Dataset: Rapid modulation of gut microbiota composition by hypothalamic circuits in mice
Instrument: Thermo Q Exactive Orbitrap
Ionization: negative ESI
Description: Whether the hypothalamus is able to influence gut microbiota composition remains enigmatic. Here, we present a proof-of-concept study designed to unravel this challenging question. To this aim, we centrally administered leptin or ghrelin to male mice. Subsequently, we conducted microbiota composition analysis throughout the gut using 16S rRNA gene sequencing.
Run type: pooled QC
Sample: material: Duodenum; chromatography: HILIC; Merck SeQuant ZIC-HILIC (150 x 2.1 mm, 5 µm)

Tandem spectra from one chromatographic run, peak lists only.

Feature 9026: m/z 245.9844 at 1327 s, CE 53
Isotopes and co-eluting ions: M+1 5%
61.988 100

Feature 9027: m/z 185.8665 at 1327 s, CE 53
57.976 12
61.988 100
139.874 54
157.884 35

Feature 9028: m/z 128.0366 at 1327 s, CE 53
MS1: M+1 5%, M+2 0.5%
56.219 28
78.435 34
84.944 100
99.001 29

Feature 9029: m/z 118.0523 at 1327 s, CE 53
72.973 46
83.077 44
91.988 64
91.993 100

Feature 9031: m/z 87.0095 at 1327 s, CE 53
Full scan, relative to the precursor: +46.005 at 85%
51.819 87
53.658 88
56.325 81
68.191 100

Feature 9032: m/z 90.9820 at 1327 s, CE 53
55.913 88
63.945 88
84.221 100

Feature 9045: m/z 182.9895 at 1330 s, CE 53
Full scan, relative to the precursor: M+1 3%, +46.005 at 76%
68.996 100
112.987 21

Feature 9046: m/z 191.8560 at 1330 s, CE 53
61.988 100
76.922 5
116.941 6
145.864 51
163.874 33

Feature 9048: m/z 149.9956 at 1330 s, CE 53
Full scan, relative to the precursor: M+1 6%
59.049 69
63.040 66
91.992 82
149.996 100

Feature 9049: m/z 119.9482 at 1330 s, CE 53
61.988 100
77.695 4
77.739 5
83.863 5
85.066 4
91.992 5
104.724 6

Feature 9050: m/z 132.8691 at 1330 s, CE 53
57.960 21
60.952 19
68.996 55
77.921 20
115.005 26
132.869 100

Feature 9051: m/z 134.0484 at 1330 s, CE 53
68.025 17
82.021 17
90.980 24
91.993 19
92.026 19
97.098 18
107.038 39
134.049 100

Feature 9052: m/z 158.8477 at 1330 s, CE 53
55.808 41
81.529 44
85.298 39
91.987 47
107.541 49
115.809 49
133.260 46
158.848 100

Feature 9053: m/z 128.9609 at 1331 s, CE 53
50.972 25
55.709 25
60.275 22
66.566 24
71.089 24
84.944 100
94.507 30

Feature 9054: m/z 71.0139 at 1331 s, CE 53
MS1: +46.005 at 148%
51.071 10
51.073 10
51.890 9
53.751 9
57.876 10
71.014 100

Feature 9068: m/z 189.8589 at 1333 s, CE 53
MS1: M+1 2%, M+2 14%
61.988 100
143.866 62
161.877 44
189.859 8

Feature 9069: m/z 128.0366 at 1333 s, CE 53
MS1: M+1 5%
91.991 7
95.615 6
96.523 6
103.819 7
106.905 6
108.457 6
128.037 100

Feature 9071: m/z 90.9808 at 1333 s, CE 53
53.558 69
54.717 75
56.677 83
87.886 100

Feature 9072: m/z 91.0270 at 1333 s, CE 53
53.985 80
54.400 87
55.483 82
55.539 77
59.976 88
63.185 100
68.156 88
70.130 87
83.394 90

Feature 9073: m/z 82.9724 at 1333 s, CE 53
52.193 74
57.810 81
58.326 87
60.078 90
60.223 78
73.599 100
80.578 88

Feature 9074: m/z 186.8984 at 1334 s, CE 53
54.968 7
61.988 100
78.937 7
122.896 46
186.898 9

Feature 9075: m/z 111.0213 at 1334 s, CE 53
66.498 47
73.159 52
91.992 54
103.122 46
111.022 100

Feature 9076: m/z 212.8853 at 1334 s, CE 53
52.049 12
61.988 82
91.988 15
91.993 20
120.900 100
184.904 20
205.050 20

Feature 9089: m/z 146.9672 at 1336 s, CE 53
61.988 100

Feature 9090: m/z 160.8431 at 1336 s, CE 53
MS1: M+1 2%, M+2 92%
67.236 3
87.529 3
91.992 4
160.844 100

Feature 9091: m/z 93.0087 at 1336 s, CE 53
54.064 72
55.439 78
56.177 85
80.054 100

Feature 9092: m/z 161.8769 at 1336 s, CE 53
109.115 31
113.034 29
120.019 26
143.867 100
161.877 71

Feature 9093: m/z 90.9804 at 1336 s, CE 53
50.426 80
53.981 74
78.292 100

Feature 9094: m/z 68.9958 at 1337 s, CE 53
56.994 100
57.180 93
59.676 98
64.767 91

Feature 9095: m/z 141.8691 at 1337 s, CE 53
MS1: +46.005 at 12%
50.461 81
53.032 74
60.737 73
63.646 96
77.474 91
134.514 100
